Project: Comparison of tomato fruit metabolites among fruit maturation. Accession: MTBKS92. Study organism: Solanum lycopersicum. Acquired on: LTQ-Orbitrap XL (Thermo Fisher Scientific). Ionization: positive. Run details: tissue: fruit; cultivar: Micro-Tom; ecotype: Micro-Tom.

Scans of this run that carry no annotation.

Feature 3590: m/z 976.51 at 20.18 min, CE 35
575.12/4.1%
593.15/4.0%
653.10/6.3%
917.10/100.0%
918.20/11.7%
976.32/5.7%

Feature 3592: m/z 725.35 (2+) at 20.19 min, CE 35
294.61/15.1%
324.75/5.1%
456.07/8.5%
456.67/12.1%
634.50/9.6%
814.08/23.4%
815.16/6.5%
976.20/100.0%
977.16/35.7%

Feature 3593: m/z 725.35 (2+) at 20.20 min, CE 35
294.60/26.1%
324.52/9.4%
456.40/31.7%
634.47/5.7%
635.33/5.3%
814.10/23.4%
815.21/25.2%
976.17/100.0%
977.15/93.8%

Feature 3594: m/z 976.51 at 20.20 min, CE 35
574.08/6.2%
592.10/6.5%
634.07/5.9%
652.12/8.5%
814.18/4.0%
916.15/100.0%
917.18/23.1%
976.16/21.7%

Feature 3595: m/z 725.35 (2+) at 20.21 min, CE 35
294.68/13.0%
324.65/8.0%
455.69/5.4%
456.44/16.0%
457.64/4.1%
490.75/26.3%
635.20/7.4%
716.43/5.4%
814.15/16.1%
815.15/27.5%
976.14/36.9%
977.16/100.0%
978.24/20.8%
1432.26/6.9%

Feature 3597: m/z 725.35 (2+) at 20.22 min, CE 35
294.64/12.6%
324.67/7.0%
455.73/4.0%
456.51/10.4%
814.10/25.8%
815.14/6.6%
976.17/100.0%
977.18/35.0%

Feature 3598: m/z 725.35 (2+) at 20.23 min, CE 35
294.59/27.2%
295.72/4.3%
324.56/9.4%
455.90/6.9%
456.52/21.7%
457.58/9.1%
634.58/8.2%
814.12/39.4%
815.18/28.3%
976.17/100.0%
977.15/99.4%

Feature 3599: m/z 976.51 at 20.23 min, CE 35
574.13/6.1%
592.14/6.9%
634.04/6.4%
652.13/9.4%
814.10/4.5%
916.19/100.0%
917.18/23.3%

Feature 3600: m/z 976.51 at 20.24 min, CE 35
575.07/4.5%
593.11/4.4%
634.95/4.4%
653.13/7.2%
917.14/100.0%
918.20/18.6%

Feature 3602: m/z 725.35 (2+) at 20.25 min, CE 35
294.62/15.2%
324.68/7.3%
456.35/17.5%
814.24/34.4%
815.22/5.6%
976.12/100.0%
977.24/44.6%

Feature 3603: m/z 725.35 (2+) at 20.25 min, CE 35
294.62/22.8%
295.65/4.6%
324.59/10.1%
456.43/30.2%
457.61/4.4%
486.47/4.2%
490.69/5.4%
634.26/6.7%
814.13/28.4%
815.17/22.9%
976.18/90.5%
977.10/100.0%

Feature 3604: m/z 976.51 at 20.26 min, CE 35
574.07/5.8%
592.16/6.7%
634.04/5.3%
652.08/9.7%
814.15/4.3%
916.17/100.0%
917.17/32.1%

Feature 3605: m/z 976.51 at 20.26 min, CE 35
593.18/5.4%
635.07/5.8%
653.11/8.2%
815.22/4.4%
916.55/23.5%
917.20/100.0%
918.19/14.7%
976.13/5.6%

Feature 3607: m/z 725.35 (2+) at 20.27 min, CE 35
294.76/19.6%
324.60/6.8%
455.98/11.5%
456.73/6.1%
814.11/28.5%
815.12/9.8%
976.15/100.0%
977.15/39.1%

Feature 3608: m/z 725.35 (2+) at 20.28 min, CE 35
294.64/25.2%
324.67/9.3%
455.85/5.7%
456.45/24.4%
457.54/4.5%
490.72/5.7%
618.41/4.9%
634.84/7.6%
635.48/4.0%
814.17/31.0%
815.21/24.7%
976.17/97.6%
977.16/100.0%

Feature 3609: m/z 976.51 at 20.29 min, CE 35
574.10/6.4%
592.12/7.5%
634.07/5.4%
652.06/9.0%
916.17/100.0%
917.17/30.5%
976.15/24.2%

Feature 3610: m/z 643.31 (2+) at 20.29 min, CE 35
294.66/12.8%
435.90/7.9%
456.23/6.3%
481.12/6.1%
551.74/4.3%
552.85/10.2%
586.61/5.7%
590.21/7.8%
591.07/11.8%
626.16/8.1%
633.91/7.7%
634.56/6.1%
637.20/10.5%
643.04/51.2%
650.12/5.1%
812.10/100.0%
813.05/85.1%

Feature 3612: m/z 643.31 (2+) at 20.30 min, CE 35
324.62/9.0%
392.06/5.7%
436.11/15.2%
456.33/22.0%
474.87/4.3%
481.34/5.4%
491.90/6.1%
520.89/4.5%
552.70/14.3%
589.11/16.0%
590.15/7.0%
591.03/6.2%
624.81/15.9%
625.83/20.6%
633.77/8.7%
812.03/100.0%
813.23/46.4%
1268.34/19.1%

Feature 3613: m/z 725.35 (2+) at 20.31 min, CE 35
294.71/15.5%
324.54/5.7%
455.92/5.9%
456.59/12.3%
618.44/5.0%
634.57/9.7%
814.15/29.8%
815.13/8.2%
976.14/100.0%
977.26/27.2%

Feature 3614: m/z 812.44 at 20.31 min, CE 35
632.01/7.7%
650.10/4.1%
752.17/100.0%
753.13/21.6%
812.06/25.2%

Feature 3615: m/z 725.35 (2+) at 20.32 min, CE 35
294.61/26.8%
324.61/12.5%
456.44/24.8%
457.59/5.0%
490.60/7.6%
634.62/6.0%
635.43/4.4%
814.15/29.0%
815.14/24.1%
976.23/100.0%
977.13/95.3%

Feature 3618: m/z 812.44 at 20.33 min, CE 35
632.01/7.5%
650.13/4.1%
752.11/100.0%
753.13/23.2%
812.05/24.8%

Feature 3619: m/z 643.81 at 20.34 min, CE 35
294.61/98.0%
295.85/10.0%
324.71/20.1%
382.05/8.1%
435.81/51.1%
436.48/14.3%
456.40/100.0%
457.48/26.6%
486.56/10.1%
487.26/9.2%
552.57/16.6%
553.40/46.7%
590.06/22.2%
591.17/48.1%
592.13/29.5%
603.25/15.3%
634.42/18.1%
643.87/14.9%

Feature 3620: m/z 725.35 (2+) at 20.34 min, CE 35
294.70/15.5%
324.60/7.7%
456.40/21.9%
618.31/4.1%
814.11/25.3%
815.17/8.2%
976.14/100.0%
977.13/38.7%

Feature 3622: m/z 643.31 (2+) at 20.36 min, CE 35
318.76/5.3%
446.01/3.4%
472.73/6.7%
486.81/9.4%
567.58/6.2%
581.14/16.7%
590.04/12.6%
614.92/3.3%
619.63/9.1%
625.02/6.3%
626.13/18.8%
633.84/14.7%
642.97/100.0%
811.93/39.8%
813.18/78.7%

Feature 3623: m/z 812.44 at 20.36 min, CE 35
632.05/7.1%
650.09/4.2%
752.15/100.0%
753.16/20.8%

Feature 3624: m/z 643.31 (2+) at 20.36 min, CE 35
294.63/16.9%
295.69/4.6%
324.56/5.7%
382.01/10.4%
436.11/26.0%
456.35/27.4%
457.43/8.2%
590.00/8.4%
591.11/6.9%
592.14/7.0%
603.52/14.9%
634.51/5.1%
642.94/5.1%
652.22/5.9%
812.03/44.1%
813.10/100.0%
814.18/93.7%
1268.41/10.6%

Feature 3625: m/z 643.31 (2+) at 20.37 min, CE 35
294.61/15.6%
381.94/5.0%
436.07/32.3%
456.38/21.7%
457.52/5.2%
553.74/12.2%
592.06/10.3%
603.58/7.7%
651.98/4.8%
812.11/9.1%
813.22/26.1%
814.09/100.0%
815.20/7.9%
1268.20/5.6%

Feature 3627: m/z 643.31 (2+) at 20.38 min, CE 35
396.25/21.9%
404.18/55.3%
421.46/16.2%
515.11/18.9%
520.78/29.5%
600.02/9.5%
625.98/75.9%
636.98/100.0%
813.24/10.3%

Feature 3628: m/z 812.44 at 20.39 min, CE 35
632.10/6.2%
752.17/100.0%
753.14/25.7%
812.05/28.2%

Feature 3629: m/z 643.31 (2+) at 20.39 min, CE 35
294.53/15.8%
436.15/14.5%
455.94/6.0%
456.57/15.9%
553.27/5.7%
554.01/5.2%
592.13/10.6%
652.16/4.1%
812.20/14.8%
813.24/31.2%
814.19/100.0%
815.16/9.6%

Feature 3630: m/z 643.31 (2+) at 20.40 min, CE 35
294.71/16.6%
382.26/20.9%
436.00/96.4%
436.68/9.1%
455.43/9.0%
456.41/8.6%
572.60/9.7%
591.22/9.4%
603.63/38.3%
625.93/11.9%
629.07/16.9%
634.90/13.4%
644.92/11.2%
812.25/41.4%
813.12/32.5%
814.17/100.0%
1268.30/36.2%
1269.19/8.6%

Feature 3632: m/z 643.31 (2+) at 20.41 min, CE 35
283.68/19.7%
342.74/30.1%
625.90/100.0%
627.01/48.2%

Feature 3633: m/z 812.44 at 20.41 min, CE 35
631.98/7.9%
650.10/4.4%
752.14/100.0%
753.18/26.7%
812.06/29.4%

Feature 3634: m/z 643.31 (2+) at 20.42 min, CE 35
294.64/16.5%
436.26/7.2%
456.46/16.7%
457.46/4.3%
553.76/10.9%
592.22/8.6%
652.10/5.7%
812.00/7.8%
813.25/25.3%
814.14/100.0%
815.19/42.6%

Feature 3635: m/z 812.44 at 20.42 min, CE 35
634.09/6.3%
754.11/100.0%
755.15/19.6%

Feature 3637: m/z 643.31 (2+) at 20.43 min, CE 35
444.71/16.9%
558.77/92.3%
625.74/100.0%
626.44/53.5%

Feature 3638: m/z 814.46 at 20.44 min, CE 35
634.00/7.5%
652.06/4.5%
754.11/100.0%
755.12/25.4%
814.12/26.9%

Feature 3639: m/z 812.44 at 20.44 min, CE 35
632.01/7.6%
650.13/4.9%
752.11/100.0%
753.13/29.4%

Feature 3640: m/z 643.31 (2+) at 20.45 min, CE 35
294.57/24.2%
295.66/4.8%
382.21/7.1%
435.92/28.2%
456.09/16.7%
456.92/11.1%
472.85/9.6%
553.90/11.5%
591.94/10.0%
593.02/4.4%
626.16/7.5%
635.40/6.3%
644.93/14.1%
652.00/4.6%
812.15/9.0%
813.25/22.4%
814.10/100.0%
815.12/60.8%

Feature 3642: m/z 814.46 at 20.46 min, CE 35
634.03/6.5%
754.19/100.0%
755.16/25.2%
814.10/27.6%

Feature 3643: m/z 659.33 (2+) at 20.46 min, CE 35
324.54/20.9%
485.79/8.2%
486.45/21.4%
569.03/9.4%
650.51/4.1%
652.07/23.5%
653.03/9.1%
659.07/7.0%
814.09/100.0%
815.07/55.1%

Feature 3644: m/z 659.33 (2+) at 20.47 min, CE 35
324.57/29.9%
325.72/5.3%
486.44/27.3%
487.74/13.0%
568.86/10.8%
569.55/6.3%
652.05/22.9%
653.11/19.2%
814.08/85.3%
815.10/100.0%
816.13/6.8%

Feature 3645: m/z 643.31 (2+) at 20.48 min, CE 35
202.81/23.2%
353.88/26.5%
463.82/28.9%
480.81/21.1%
491.01/100.0%
520.29/34.6%
600.07/43.1%
614.57/26.4%
624.45/54.8%
626.03/82.8%

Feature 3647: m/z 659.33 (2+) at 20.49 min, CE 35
324.56/21.1%
486.30/24.4%
487.47/6.7%
649.91/4.0%
652.01/26.8%
653.20/7.7%
658.93/6.4%
814.05/100.0%
815.10/65.6%

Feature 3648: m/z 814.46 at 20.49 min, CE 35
634.07/8.5%
652.07/4.1%
754.14/100.0%
755.18/22.1%
814.25/23.9%

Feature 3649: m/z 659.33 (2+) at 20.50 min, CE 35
324.64/25.5%
325.70/4.9%
485.88/5.6%
486.56/25.9%
487.55/7.1%
569.15/12.6%
652.12/19.4%
653.08/20.4%
814.14/85.8%
815.10/100.0%
816.13/6.3%

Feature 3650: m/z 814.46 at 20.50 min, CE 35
635.05/5.8%
755.12/100.0%
756.22/14.1%

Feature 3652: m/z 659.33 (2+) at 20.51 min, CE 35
324.66/23.9%
325.64/6.0%
486.29/26.2%
487.47/9.7%
569.20/13.4%
652.06/22.2%
653.17/17.5%
814.13/100.0%
815.07/92.4%

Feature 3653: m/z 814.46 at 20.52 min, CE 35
633.94/8.3%
652.17/4.4%
754.11/100.0%
755.20/26.9%
814.29/24.1%

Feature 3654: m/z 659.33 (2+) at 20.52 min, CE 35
324.77/30.4%
325.77/4.7%
485.86/4.5%
486.57/23.7%
487.82/10.6%
569.35/12.4%
652.11/26.0%
653.17/14.6%
814.19/100.0%
815.10/62.7%
816.11/13.7%

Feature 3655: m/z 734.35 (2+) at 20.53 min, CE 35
294.68/16.1%
324.49/6.6%
456.35/27.3%
642.87/6.5%
643.83/11.8%
734.12/4.5%
831.98/41.6%
833.08/14.2%
976.22/6.8%
977.32/8.6%
994.04/100.0%
995.07/51.8%

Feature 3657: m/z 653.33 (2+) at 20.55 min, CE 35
294.61/5.8%
456.53/12.7%
563.12/8.3%
592.03/9.7%
593.11/97.7%
594.10/24.3%
623.49/5.2%
653.17/100.0%
669.87/11.9%
671.05/8.2%
814.27/10.8%
815.18/6.8%
831.82/39.2%
832.97/49.3%

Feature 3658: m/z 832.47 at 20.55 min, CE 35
814.04/100.0%

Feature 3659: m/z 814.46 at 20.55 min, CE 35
634.06/8.6%
652.14/4.5%
754.13/100.0%
755.17/17.9%
814.10/24.5%

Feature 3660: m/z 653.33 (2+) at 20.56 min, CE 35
294.66/18.4%
324.63/7.5%
456.45/26.5%
457.47/6.9%
562.85/15.4%
563.50/7.2%
593.18/23.6%
594.25/17.3%
653.09/54.3%
669.87/26.7%
670.96/21.6%
755.19/6.2%
814.20/14.1%
815.18/9.6%
831.93/80.4%
832.95/100.0%

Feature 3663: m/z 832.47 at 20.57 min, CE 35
814.14/100.0%

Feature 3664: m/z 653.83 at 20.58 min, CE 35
294.61/64.7%
295.81/14.0%
324.67/28.8%
455.70/10.8%
456.45/100.0%
457.62/28.6%
482.56/9.2%
497.11/8.1%
562.75/28.1%
563.56/27.0%
592.34/18.3%
593.16/81.7%
594.12/57.2%
618.43/9.4%
644.46/13.2%
649.49/19.9%
652.23/20.4%
654.13/21.3%

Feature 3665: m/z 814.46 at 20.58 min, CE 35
634.05/7.9%
652.10/4.3%
754.16/100.0%
755.16/21.5%
814.18/26.4%

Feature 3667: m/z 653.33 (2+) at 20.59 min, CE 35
473.02/5.6%
592.49/26.2%
593.14/72.9%
594.14/21.0%
653.13/100.0%
669.89/3.7%
831.90/10.0%
832.92/14.1%
